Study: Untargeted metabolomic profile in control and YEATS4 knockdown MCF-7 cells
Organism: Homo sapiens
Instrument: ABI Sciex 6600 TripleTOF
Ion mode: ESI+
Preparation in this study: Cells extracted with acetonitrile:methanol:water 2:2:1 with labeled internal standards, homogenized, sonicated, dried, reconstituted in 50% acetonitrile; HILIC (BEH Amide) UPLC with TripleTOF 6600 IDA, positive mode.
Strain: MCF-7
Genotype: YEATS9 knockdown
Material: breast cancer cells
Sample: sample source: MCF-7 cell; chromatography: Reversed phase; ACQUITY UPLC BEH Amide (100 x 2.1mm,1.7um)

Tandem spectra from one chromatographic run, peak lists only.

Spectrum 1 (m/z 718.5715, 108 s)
1) 184.081 / 1.000
2) 718.569 / 0.768

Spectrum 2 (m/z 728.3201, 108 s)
1) 184.081 / 1.000
2) 718.569 / 0.892

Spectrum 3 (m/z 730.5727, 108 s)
1) 184.079 / 1.000
2) 730.569 / 0.790

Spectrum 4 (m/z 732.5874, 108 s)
1) 184.081 / 1.000
2) 730.572 / 0.072
3) 732.587 / 0.779

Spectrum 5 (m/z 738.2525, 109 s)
1) 184.079 / 0.620
2) 732.587 / 1.000

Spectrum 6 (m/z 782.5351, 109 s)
1) 184.081 / 1.000
2) 723.520 / 0.075
3) 774.624 / 0.111

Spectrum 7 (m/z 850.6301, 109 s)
1) 184.081 / 0.386
2) 570.248 / 0.041
3) 641.549 / 0.041
4) 723.532 / 0.041
5) 771.564 / 0.041
6) 782.600 / 1.000
7) 832.621 / 0.114
8) 850.642 / 0.135

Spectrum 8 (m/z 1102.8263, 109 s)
1) 88.963 / 0.178
2) 98.085 / 0.178
3) 102.980 / 0.178
4) 118.935 / 0.178
5) 133.892 / 0.178
6) 184.076 / 0.356
7) 212.772 / 0.178
8) 216.021 / 0.178
9) 241.303 / 0.178
10) 263.105 / 0.178
11) 295.929 / 0.178
12) 306.945 / 0.178
13) 341.139 / 0.178
14) 411.849 / 0.178
15) 479.034 / 0.178
16) 511.182 / 0.178
17) 515.213 / 0.178
18) 580.151 / 0.178
19) 588.228 / 0.178
20) 832.609 / 0.356
21) 850.633 / 0.356
22) 1102.839 / 1.000

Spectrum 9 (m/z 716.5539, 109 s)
1) 184.079 / 0.381
2) 575.529 / 1.000
3) 716.555 / 0.225

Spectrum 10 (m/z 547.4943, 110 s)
1) 67.059 / 0.134
2) 79.055 / 0.134
3) 81.077 / 0.268
4) 83.087 / 0.134
5) 93.073 / 0.268
6) 95.088 / 0.268
7) 123.130 / 0.134
8) 135.128 / 0.268
9) 163.151 / 0.268
10) 170.064 / 0.134
11) 237.233 / 0.401
12) 255.126 / 0.134
13) 284.324 / 0.134
14) 313.728 / 0.134
15) 321.147 / 0.134
16) 343.656 / 0.134
17) 355.981 / 0.134
18) 360.156 / 0.134
19) 428.737 / 0.134
20) 431.684 / 0.134
21) 463.136 / 0.134
22) 547.497 / 1.000

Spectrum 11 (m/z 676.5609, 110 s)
1) 184.081 / 1.000

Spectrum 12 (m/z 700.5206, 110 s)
1) 86.098 / 0.055
2) 146.986 / 0.073
3) 184.079 / 0.597
4) 517.454 / 0.073
5) 547.501 / 1.000
6) 559.499 / 0.055
7) 641.434 / 0.272
8) 688.529 / 0.092
9) 700.514 / 0.872

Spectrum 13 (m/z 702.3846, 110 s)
1) 184.079 / 1.000
2) 561.512 / 0.041

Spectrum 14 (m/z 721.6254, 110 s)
1) 184.079 / 1.000
2) 185.082 / 0.149
3) 186.085 / 0.055
4) 702.539 / 0.248

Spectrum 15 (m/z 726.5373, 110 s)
1) 86.098 / 0.050
2) 146.984 / 0.051
3) 184.076 / 0.104
4) 521.471 / 0.035
5) 543.460 / 0.071
6) 667.463 / 0.236
7) 721.589 / 0.085
8) 726.536 / 1.000

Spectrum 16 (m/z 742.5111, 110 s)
1) 184.076 / 0.520
2) 543.473 / 0.089
3) 601.545 / 0.865
4) 667.445 / 0.196
5) 683.427 / 0.154
6) 726.528 / 1.000

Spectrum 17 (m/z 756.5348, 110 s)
1) 184.079 / 1.000

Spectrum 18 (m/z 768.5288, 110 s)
1) 184.077 / 0.425
2) 627.561 / 0.119
3) 709.447 / 0.121
4) 756.580 / 1.000

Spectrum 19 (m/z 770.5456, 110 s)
1) 86.096 / 0.073
2) 162.959 / 0.073
3) 184.077 / 0.762
4) 585.487 / 0.048
5) 627.547 / 0.097
6) 629.566 / 0.121
7) 709.466 / 0.048
8) 711.462 / 0.285
9) 752.558 / 0.073
10) 768.568 / 0.240
11) 770.557 / 1.000

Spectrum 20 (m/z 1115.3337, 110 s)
1) 135.064 / 0.093
2) 179.903 / 0.093
3) 184.076 / 0.186
4) 210.863 / 0.093
5) 222.233 / 0.093
6) 233.817 / 0.093
7) 263.310 / 0.093
8) 285.320 / 0.093
9) 300.309 / 0.093
10) 315.770 / 0.093
11) 331.275 / 0.093
12) 340.231 / 0.093
13) 348.653 / 0.093
14) 364.184 / 0.093
15) 451.917 / 0.093
16) 453.215 / 0.093
17) 607.141 / 0.186
18) 629.577 / 0.186
19) 711.459 / 0.373
20) 770.565 / 1.000
21) 999.844 / 0.186
22) 1115.321 / 0.563

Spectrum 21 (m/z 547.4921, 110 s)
1) 67.058 / 0.055
2) 69.069 / 0.110
3) 81.073 / 0.082
4) 83.087 / 0.171
5) 95.088 / 0.137
6) 97.100 / 0.055
7) 109.102 / 0.082
8) 111.118 / 0.055
9) 121.109 / 0.082
10) 125.091 / 0.027
11) 131.966 / 0.027
12) 133.108 / 0.055
13) 135.116 / 0.082
14) 137.141 / 0.055
15) 139.084 / 0.027
16) 149.135 / 0.055
17) 163.153 / 0.055
18) 177.103 / 0.055
19) 219.216 / 0.055
20) 237.239 / 0.216
21) 311.274 / 0.055
22) 547.491 / 1.000

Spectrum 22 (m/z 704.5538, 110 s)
1) 184.081 / 1.000
2) 704.552 / 0.625

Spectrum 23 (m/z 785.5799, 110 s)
1) 184.079 / 0.623
2) 704.552 / 1.000

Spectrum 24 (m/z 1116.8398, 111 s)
1) 86.096 / 0.079
2) 109.086 / 0.079
3) 184.085 / 0.197
4) 205.039 / 0.079
5) 306.273 / 0.079
6) 439.813 / 0.079
7) 524.824 / 0.079
8) 603.780 / 0.079
9) 671.590 / 0.079
10) 705.571 / 0.079
11) 785.618 / 1.000
12) 786.272 / 0.079
13) 887.625 / 0.079
14) 901.429 / 0.079
15) 921.045 / 0.079
16) 1116.828 / 0.707

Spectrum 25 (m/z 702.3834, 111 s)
1) 184.080 / 1.000

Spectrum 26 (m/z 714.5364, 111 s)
1) 184.082 / 0.258
2) 573.516 / 1.000
3) 655.450 / 0.061
4) 702.533 / 0.118
5) 714.537 / 0.251

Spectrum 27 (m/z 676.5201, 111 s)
1) 184.082 / 1.000
2) 676.521 / 0.396

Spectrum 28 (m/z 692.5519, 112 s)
1) 184.080 / 1.000
2) 692.556 / 0.499

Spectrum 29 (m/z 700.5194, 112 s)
1) 86.098 / 0.046
2) 146.991 / 0.056
3) 184.080 / 0.998
4) 517.427 / 0.081
5) 559.500 / 0.069
6) 641.439 / 0.254
7) 692.552 / 0.760
8) 700.512 / 1.000

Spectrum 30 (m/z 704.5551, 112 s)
1) 184.082 / 1.000
2) 704.553 / 0.734
